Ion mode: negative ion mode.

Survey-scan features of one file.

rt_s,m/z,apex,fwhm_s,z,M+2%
130,777.205,5.0e1,3,-,-
130,971.331,1.4e1,3,-,-
131,341.097,5.4e1,3,-,-
132,338.042,5.7e0,5,-,-
132,161.043,1.8e1,11,-,-
133,303.067,4.8e1,3,-,-
133,101.024,9.0e0,4,-,-
133,664.048,2.0e1,6,-,-
133,116.928,1.8e1,4,-,-
133,103.917,8.1e0,4,-,-
133,117.930,8.1e0,3,-,-
133,401.982,5.7e0,5,-,-
134,178.969,6.1e0,3,-,-
135,283.062,2.0e1,2,-,-
135,541.137,8.1e0,5,-,-
136,362.023,4.4e1,5,-,-
136,102.944,1.1e1,6,-,-
137,689.065,3.3e1,4,-,-
137,777.217,2.8e1,3,-,-
138,490.065,5.5e1,3,-,-
138,798.003,4.4e1,4,-,-
138,1016.144,1.2e1,4,-,-
138,309.112,3.8e1,3,-,-
138,102.950,1.2e1,7,-,-
138,444.968,5.1e0,3,-,-
139,643.106,5.9e1,5,-,-
139,325.103,5.8e1,3,-,-
139,909.144,5.2e1,3,-,-
139,360.021,2.2e1,4,-,-
139,103.039,9.0e0,3,-,-
139,130.026,6.1e0,3,-,-
139,101.027,5.7e0,2,-,-
140,574.072,5.1e0,8,-,-
141,306.072,2.1e1,8,-,-
141,103.921,1.2e1,4,-,-
141,463.043,9.1e0,3,-,-
141,137.009,5.3e1,16,-,-
141,612.150,1.9e1,5,-,-
142,229.011,7.4e0,5,-,-
142,555.163,1.9e1,4,-,-
142,359.023,1.7e1,6,-,-
142,403.050,1.6e1,3,-,-
142,404.058,1.0e1,4,-,-
142,854.239,1.0e1,5,-,-
142,272.087,7.3e0,6,-,-
143,620.012,1.0e1,7,-,-
143,418.081,2.9e1,5,-,-
143,102.945,1.2e1,3,-,-
144,465.067,6.0e1,3,-,-
146,737.096,5.1e1,3,-,-
146,143.036,9.1e0,6,-,-
147,411.046,3.3e1,3,-,-
147,397.007,2.9e1,3,-,-
147,101.023,2.5e1,2,-,-
147,752.090,1.3e1,3,-,-
147,119.038,1.3e1,2,-,-
147,465.963,9.1e0,2,-,-
147,572.122,8.1e0,4,-,-
147,161.044,2.8e1,3,-,-
147,113.024,1.4e1,5,-,-
147,761.060,6.1e0,3,-,-
148,113.020,9.8e0,5,-,-
148,508.093,2.6e1,4,-,-
148,356.981,1.6e1,2,-,-
149,183.010,1.7e1,8,-,-
149,134.864,9.1e0,2,-,-
150,360.022,1.8e1,5,-,-
150,152.896,1.4e1,4,-,-
150,364.034,6.7e0,3,-,-
151,137.005,4.1e1,7,-,-
151,145.929,6.1e0,5,-,-
152,102.952,1.6e1,4,-,-
152,386.998,2.2e1,2,-,-
152,132.862,6.0e0,5,-,-
154,162.976,7.1e0,5,-,-
155,493.021,1.8e1,3,-,-
155,226.878,1.4e1,3,-,-
155,458.938,2.4e1,4,-,-
155,267.011,6.1e0,3,-,-
156,378.983,1.1e1,3,-,-
157,433.991,9.1e0,5,-,-
157,103.919,8.1e0,3,-,-
157,665.060,7.1e0,4,-,-
159,146.939,1.1e1,4,-,-
159,114.054,2.0e1,4,-,-
159,466.943,9.1e0,4,-,-
160,413.986,3.4e1,4,-,-
160,115.922,5.1e0,4,-,-
160,376.053,5.4e1,3,-,-
161,323.089,2.8e1,3,-,-
162,152.898,1.0e1,7,-,-
162,134.866,9.1e0,3,-,-
162,161.046,7.1e0,3,-,-
162,103.919,1.2e1,4,-,-
162,535.073,6.1e0,7,-,-
163,218.102,6.2e1,2,-,-
163,407.034,1.0e1,3,-,-
163,102.947,1.7e1,7,-,-
164,358.027,5.5e1,5,-,-
164,406.031,2.4e1,6,-,-
